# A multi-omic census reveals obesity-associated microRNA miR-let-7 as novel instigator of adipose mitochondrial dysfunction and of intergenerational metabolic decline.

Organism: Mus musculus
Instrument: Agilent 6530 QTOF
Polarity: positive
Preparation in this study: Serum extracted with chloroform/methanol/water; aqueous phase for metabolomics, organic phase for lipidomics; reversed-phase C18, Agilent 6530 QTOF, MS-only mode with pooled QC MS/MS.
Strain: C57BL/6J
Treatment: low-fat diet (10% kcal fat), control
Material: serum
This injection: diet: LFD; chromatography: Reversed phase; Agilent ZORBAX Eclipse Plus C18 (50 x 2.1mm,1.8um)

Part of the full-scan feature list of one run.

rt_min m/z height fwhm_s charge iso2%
6.99 59.061 1.7e3 3 - -
6.99 387.222 1.1e3 3 - -
6.99 105.109 8.1e2 4 - -
6.99 480.229 1.2e3 5 - -
6.99 998.689 6.9e2 4 - -
6.99 416.300 6.8e2 4 - -
6.99 186.980 6.8e2 9 - -
7.00 493.148 2.9e3 2 - -
7.00 325.225 2.8e3 1 - -
7.00 366.241 1.8e3 2 - -
7.00 367.240 1.4e3 1 - -
7.00 327.203 8.1e2 4 - -
7.01 707.458 7.3e2 2 - -
7.02 90.508 9.8e2 4 - -
7.02 352.336 1.3e3 3 - -
7.02 414.431 1.2e3 2 - -
7.02 546.358 9.4e2 4 - -
7.03 221.153 1.1e3 3 - -
7.03 195.124 7.6e2 12 - -
7.03 244.144 9.1e2 3 - -
7.03 238.181 8.9e2 3 - -
7.03 1020.764 7.9e2 3 - -
7.03 297.241 6.7e2 12 - -
7.04 417.299 1.4e3 21 - -
7.04 128.150 8.4e2 19 - -
7.04 145.112 1.1e3 9 - -
7.04 337.228 9.6e2 3 - -
7.04 901.423 8.2e2 7 - -
7.04 261.130 7.8e2 11 - -
7.05 447.344 1.1e3 16 - -
7.05 458.274 9.0e2 3 - -
7.05 147.076 8.0e2 6 - -
7.06 145.080 1.6e3 2 - -
7.06 862.524 1.1e3 4 - -
7.06 980.586 7.5e2 5 1 -
7.07 943.991 2.0e3 80 - -
7.07 485.192 1.6e3 31 - -
7.07 480.236 1.5e3 12 - -
7.07 143.957 7.8e2 4 - -
7.07 229.270 7.3e2 6 - -
7.07 426.312 7.1e2 3 - -
7.07 861.604 6.8e2 13 - -
7.07 121.173 9.0e2 4 - -
7.07 455.300 8.4e2 4 - -
7.08 340.359 1.4e3 17 - -
7.08 261.134 9.2e2 6 - -
7.08 135.004 7.2e2 4 - -
7.09 217.105 1.4e3 17 - -
7.09 458.279 1.1e3 12 - -
7.09 997.693 1.0e3 36 - -
7.09 722.505 7.4e2 4 - -
7.09 335.269 1.6e3 5 - -
7.09 319.224 8.9e2 5 - -
7.09 145.111 8.7e2 5 - -
7.10 357.261 3.0e3 3 1 -
7.10 293.174 2.7e3 13 - -
7.10 308.279 2.2e3 5 1 -
7.10 860.606 1.8e3 8 - -
7.10 401.282 1.1e3 4 - -
7.10 243.134 1.1e3 6 - -
7.10 329.202 9.2e2 4 - -
7.10 352.314 2.6e3 2 - -
7.10 291.254 1.5e3 4 - -
7.11 313.235 4.0e3 4 - -
7.11 145.076 1.5e3 3 - -
7.11 406.204 1.5e3 24 - -
7.11 143.960 7.0e2 11 - -
7.11 257.300 6.8e2 3 - -
7.12 396.329 8.9e2 3 - -
7.12 391.281 7.5e2 9 - -
7.12 263.075 7.3e2 13 - -
7.12 342.368 1.2e3 3 - -
7.13 392.172 1.3e3 5 - -
7.13 178.121 9.3e2 14 - -
7.13 998.695 7.9e2 16 - -
7.13 209.154 7.6e2 2 - -
7.13 281.248 6.7e2 10 - -
7.14 459.280 9.4e2 4 - -
7.14 257.305 9.4e2 2 - -
7.14 238.178 7.5e2 3 - -
7.14 1013.667 7.2e2 19 - -
7.14 519.326 3.5e3 7 1 -
7.14 586.313 2.0e3 7 - -
7.14 480.243 1.3e3 7 - -
7.14 121.170 9.0e2 2 - -
7.14 486.192 7.2e2 5 - -
7.15 228.268 3.2e3 35 - -
7.15 182.190 1.1e3 22 - -
7.16 365.135 2.0e3 2 1 -
7.16 443.306 1.4e3 6 - -
7.16 336.225 1.3e3 3 - -
7.16 406.209 1.2e3 3 - -
7.17 422.328 1.2e3 2 - -
7.17 351.195 1.1e3 5 - -
7.17 150.028 8.3e2 3 - -
7.17 654.298 7.5e2 3 - -
7.17 271.155 6.6e2 8 - -
7.17 330.264 2.8e3 4 - -
7.17 455.307 1.0e3 23 - -
7.17 534.299 9.8e2 5 - -
7.17 121.173 9.4e2 4 - -
7.17 391.289 7.2e2 3 - -
7.18 258.244 1.2e3 4 - -
7.18 426.311 8.5e2 2 - -
7.18 663.447 6.9e2 8 - -
7.18 100.185 6.6e2 1 - -
7.18 522.354 8.5e2 8 - -
7.18 319.226 8.2e2 11 - -
7.18 396.329 7.5e2 2 - -
7.19 257.303 9.5e2 5 - -
7.19 276.168 8.2e2 15 - -
7.19 458.277 1.3e3 4 - -
7.19 831.414 1.2e3 6 - -
7.19 304.298 7.0e2 21 - -
7.20 920.566 9.7e2 5 - -
7.20 925.514 7.3e2 6 - -
7.20 572.436 7.8e2 3 - -
7.21 399.251 1.7e3 3 - -
7.21 104.191 9.9e2 7 - -
7.21 261.134 8.2e2 3 - -
7.21 576.410 7.1e2 3 - -
7.22 145.112 8.1e2 4 - -
7.23 501.163 8.9e2 9 - -
7.23 186.977 6.7e2 3 - -
7.23 532.384 7.5e2 2 - -
7.24 391.287 8.2e2 5 - -
7.24 341.284 7.8e2 5 - -
7.24 440.360 1.9e3 3 - -
7.24 484.387 1.5e3 3 - -
7.24 258.241 1.3e3 4 - -
7.24 444.330 1.1e3 2 - -
7.24 488.360 8.2e2 3 - -
7.24 449.284 7.5e2 3 - -
7.25 129.018 1.1e3 2 - -
7.25 405.282 9.2e2 3 - -
7.25 407.288 7.7e2 2 - -
7.26 406.279 2.3e3 2 - -
7.26 396.333 2.2e3 3 - -
7.26 480.235 1.3e3 6 - -
7.26 743.416 9.5e2 2 - -
7.26 401.290 1.8e3 3 1 -
7.26 352.321 1.8e3 3 - -
7.26 121.140 1.6e3 9 - -
7.26 335.280 8.6e2 3 - -
7.27 308.282 1.5e3 3 - -
7.28 357.262 2.0e3 4 - -
7.28 417.294 1.4e3 6 - -
7.28 663.460 8.6e2 3 - -
7.28 291.252 8.4e2 4 - -
7.28 257.302 7.7e2 9 - -
7.28 261.130 1.0e3 3 - -
7.28 100.184 9.7e2 11 - -
7.28 135.003 7.7e2 15 - -
7.28 229.272 7.7e2 5 - -
7.29 184.984 2.3e3 7 - -
7.29 186.981 9.2e2 19 - -
7.29 195.126 7.1e2 5 - -
7.29 227.126 3.0e3 3 - -
7.29 184.986 2.4e3 22 - -
7.29 100.156 1.7e3 20 - -
7.29 147.078 1.3e3 3 - -
7.29 301.148 1.0e3 3 - -
7.29 143.960 9.7e2 3 - -
7.29 116.106 7.7e2 15 - -
7.29 90.935 6.8e2 2 - -
7.29 167.033 6.8e2 15 - -
7.30 150.028 1.0e3 3 - -
7.31 205.087 3.9e3 2 1 -
7.31 150.025 1.1e3 5 - -
7.31 122.093 1.6e3 29 - -
7.31 415.303 1.2e3 4 - -
7.31 430.913 8.8e2 11 - -
7.31 281.243 8.2e2 8 - -
7.32 261.130 9.9e2 2 - -
7.32 410.346 1.2e3 5 1 -
7.32 352.332 1.1e3 2 - -
7.32 263.076 6.9e2 4 - -
7.33 405.288 8.0e2 3 - -
7.33 664.449 7.9e2 4 - -
7.33 327.246 7.3e2 4 - -
7.34 371.276 1.4e3 4 - -
7.34 352.339 1.2e3 4 - -
7.34 366.323 1.2e3 4 - -
7.34 147.983 1.2e3 13 - -
7.34 243.137 6.7e2 5 - -
7.35 434.334 2.0e3 55 - -
7.35 480.236 1.2e3 7 - -
7.35 294.180 8.1e2 7 - -
7.37 226.954 1.7e3 2 - -
7.37 501.164 8.5e2 7 - -
7.37 145.077 1.4e3 3 - -
7.37 978.610 8.5e2 7 1 54
7.37 273.171 7.4e2 6 - -
7.38 417.299 1.6e3 7 - -
7.38 917.394 1.3e3 2 - -
7.39 901.422 2.5e3 6 1 -
7.39 896.467 1.2e3 6 1 -
7.39 861.605 7.5e2 6 - -
7.39 405.298 6.7e2 6 - -
7.40 391.282 9.0e2 7 - -
7.40 147.079 7.2e2 11 - -
7.40 145.112 8.1e2 7 - -
7.41 319.226 1.1e3 7 - -
7.41 407.209 8.6e2 7 - -
7.42 458.279 1.2e3 15 - -
7.42 182.191 1.0e3 4 - -
7.42 379.266 8.7e2 13 - -
7.42 150.024 8.1e2 4 - -
7.42 861.612 7.7e2 3 - -
7.42 997.685 6.8e2 2 - -
7.42 369.127 2.2e3 2 - -
7.42 389.234 7.7e2 3 - -
7.43 270.243 1.1e3 3 - -
7.44 422.324 1.5e3 28 - -
7.44 522.355 3.4e3 8 1 -
7.44 360.340 8.5e2 8 - -
7.44 128.152 7.0e2 8 - -
7.45 544.338 1.8e3 5 - -
7.45 342.373 1.4e3 44 - -
7.45 274.275 8.0e2 4 - -
7.45 417.302 1.4e3 9 1 -
7.45 898.604 9.3e2 4 - -
7.45 261.135 9.2e2 8 - -
7.46 391.285 9.1e2 8 - -
7.46 501.172 8.1e2 8 - -
7.46 875.518 7.3e2 3 1 -
7.46 854.585 3.6e3 4 1 -
7.46 64.081 8.7e2 24 - -
7.46 861.605 7.2e2 5 - -
7.47 417.295 1.4e3 5 - -
7.47 831.487 1.3e3 4 - -
7.47 65.019 9.7e2 10 - -
7.47 496.347 1.3e3 5 - -
7.47 352.339 1.0e3 3 - -
7.47 100.182 6.9e2 2 - -
7.48 130.159 3.4e3 66 - -
7.48 815.515 2.9e3 3 1 19
7.48 182.188 1.0e3 4 - -
7.48 399.270 9.3e2 3 - -
7.48 105.110 7.8e2 10 - -
7.48 124.087 7.3e2 8 - -
7.48 832.494 7.9e2 3 - -
7.48 331.206 7.2e2 2 - -
7.50 771.488 3.6e3 3 1 16
7.50 383.207 1.1e3 4 - -
7.50 276.170 1.1e3 12 - -
7.50 483.249 9.1e2 1 - -
7.50 787.464 1.7e3 5 1 37
7.50 121.171 8.8e2 6 - -
7.51 229.272 7.8e2 11 - -
7.51 478.297 7.1e2 3 - -
7.51 273.171 7.1e2 9 - -
7.51 560.382 6.9e2 3 - -
7.51 743.431 1.5e3 3 - -
7.51 100.156 1.3e3 4 - -
7.51 458.286 1.2e3 5 - -
7.52 727.462 3.3e3 4 1 -
7.52 480.239 1.2e3 9 - -
7.52 455.310 7.7e2 3 - -
7.53 447.349 1.4e3 3 - -
7.53 122.094 1.4e3 6 - -
7.53 699.407 1.2e3 4 1 41
7.53 744.444 8.4e2 4 - -
7.53 158.154 7.3e2 11 - -
7.54 683.433 2.7e3 4 1 35
7.54 477.274 7.3e2 3 - -
7.55 352.336 1.0e3 3 - -
7.55 544.338 1.0e3 7 - -
7.55 639.408 2.2e3 3 1 -
7.55 655.388 1.0e3 3 1 -
7.55 304.300 8.7e2 15 - -
7.55 442.191 8.0e2 2 - -
7.55 861.619 7.0e2 2 - -
7.55 407.207 6.7e2 6 - -
7.56 441.192 2.4e3 3 1 -
7.56 404.235 2.0e3 2 - -
7.56 591.427 2.0e3 4 - -
7.56 150.027 7.6e2 8 - -
7.56 640.407 7.3e2 4 - -
7.56 895.491 1.3e3 7 - -
7.56 341.283 1.1e3 15 - -
7.56 428.302 1.0e3 3 - -
7.56 379.258 6.9e2 6 - -
7.57 901.440 1.3e3 7 1 -
7.57 103.131 9.5e2 42 - -
7.57 595.383 2.0e3 3 1 -
7.57 242.922 7.3e2 4 - -
7.57 552.362 6.9e2 3 - -
7.57 362.929 6.7e2 11 - -
7.58 455.306 1.1e3 10 - -
7.58 611.357 9.2e2 4 1 -
7.58 352.333 7.6e2 3 - -
7.58 385.289 7.3e2 1 - -
7.58 547.400 1.4e3 5 - -
7.58 567.328 8.3e2 4 - -
7.59 90.977 2.5e3 65 - -
7.59 551.357 1.9e3 2 - -
7.59 391.277 1.0e3 4 - -
7.60 502.374 4.0e3 3 1 -
7.60 375.250 3.4e3 3 1 -
7.60 114.065 1.2e3 3 - -
7.60 463.304 3.4e3 4 - -
7.60 414.322 3.4e3 3 1 -
7.60 370.294 2.6e3 3 1 -
7.60 507.328 2.3e3 4 1 -
7.60 406.205 1.5e3 16 - -
7.60 417.297 1.3e3 9 - -
7.60 435.247 1.2e3 2 - -
7.60 178.124 9.2e2 8 - -
7.60 229.274 7.8e2 4 - -
7.60 100.182 7.7e2 4 - -
7.60 273.165 7.3e2 3 - -
7.61 458.346 3.8e3 2 - -
7.61 459.343 1.2e3 4 - -
7.61 410.352 7.4e2 2 - -
7.61 100.156 1.4e3 11 - -
7.61 635.452 1.1e3 5 - -
7.62 167.032 7.5e2 11 - -
7.62 485.192 1.2e3 4 - -
7.62 480.239 1.1e3 4 - -
7.62 323.128 8.3e2 4 - -
7.62 403.236 8.3e2 1 - -
7.62 107.967 7.8e2 7 - -
7.63 122.092 1.2e3 8 - -
7.63 323.123 1.1e3 2 - -
7.63 426.310 8.8e2 11 - -
7.63 147.078 7.3e2 6 - -
7.64 158.964 1.4e3 30 - -
7.64 150.026 9.0e2 15 - -
7.64 339.273 7.3e2 6 - -
7.64 501.166 9.4e2 18 - -
7.64 195.123 7.6e2 13 - -
7.64 341.358 7.2e2 5 - -
7.65 363.250 7.7e2 2 - -
7.65 145.113 7.3e2 5 - -
7.65 339.269 7.1e2 7 - -
7.65 727.468 6.9e2 4 1 -
7.66 340.359 1.8e3 28 - -
7.66 844.518 9.2e2 5 1 51
7.66 294.180 9.9e2 12 - -
7.67 443.302 1.9e3 5 - -
7.67 114.067 1.4e3 17 - -
7.67 379.264 8.3e2 2 - -
7.67 801.492 7.1e2 5 1 -
7.67 385.293 8.9e2 7 - -
7.67 448.351 7.1e2 2 - -
7.67 216.922 6.8e2 17 - -
7.68 121.140 1.6e3 23 - -
7.68 800.493 9.6e2 5 - -
7.69 261.131 1.2e3 10 - -
7.69 917.421 8.9e2 3 - -
7.69 200.235 7.1e2 5 - -
7.69 399.221 1.1e3 3 - -
7.69 896.496 7.5e2 1 - -
7.70 756.472 1.0e3 3 1 -
7.71 122.094 1.3e3 4 - -
7.71 430.917 9.7e2 5 - -
7.71 861.612 9.7e2 10 - -
7.71 100.183 6.7e2 4 - -
7.72 195.126 8.3e2 3 - -
7.73 459.280 7.9e2 8 - -
7.73 263.078 6.8e2 16 - -
7.73 943.989 2.4e3 41 - -
7.73 422.324 1.6e3 8 - -
7.73 182.188 8.5e2 3 - -
7.73 304.299 6.9e2 10 - -
7.74 915.414 3.1e3 7 1 35
7.75 417.293 1.3e3 3 - -
7.75 122.092 1.2e3 7 - -
7.76 261.131 1.1e3 9 - -
7.76 443.305 1.9e3 14 - -
7.77 340.359 1.8e3 8 - -
7.77 217.105 1.5e3 27 - -
7.77 273.165 8.5e2 3 - -
7.78 434.337 1.9e3 13 - -
7.78 391.283 1.2e3 9 - -
7.78 430.911 1.1e3 3 - -
7.78 294.182 9.6e2 3 - -
7.79 147.986 6.7e2 2 - -
7.79 723.510 6.6e2 9 - -
7.80 443.309 1.8e3 5 - -
7.80 257.303 9.2e2 2 - -
7.80 239.151 6.6e2 4 - -
7.80 406.208 1.3e3 3 - -
7.80 100.158 1.2e3 5 - -
7.80 861.613 8.3e2 6 - -
7.80 294.938 7.2e2 9 - -
7.81 251.048 3.4e3 2 - -
7.81 271.151 7.4e2 12 - -
7.81 100.185 7.0e2 4 - -
7.82 644.490 8.0e2 6 - -
7.82 435.335 6.8e2 15 - -
7.82 226.952 2.8e3 46 - -
7.82 124.086 8.3e2 6 - -
7.83 455.303 9.8e2 5 - -
7.84 417.296 1.1e3 4 - -
7.84 923.024 9.9e2 3 - -
7.84 341.359 7.6e2 4 - -
7.85 261.136 8.4e2 9 - -
7.85 64.082 8.0e2 4 - -
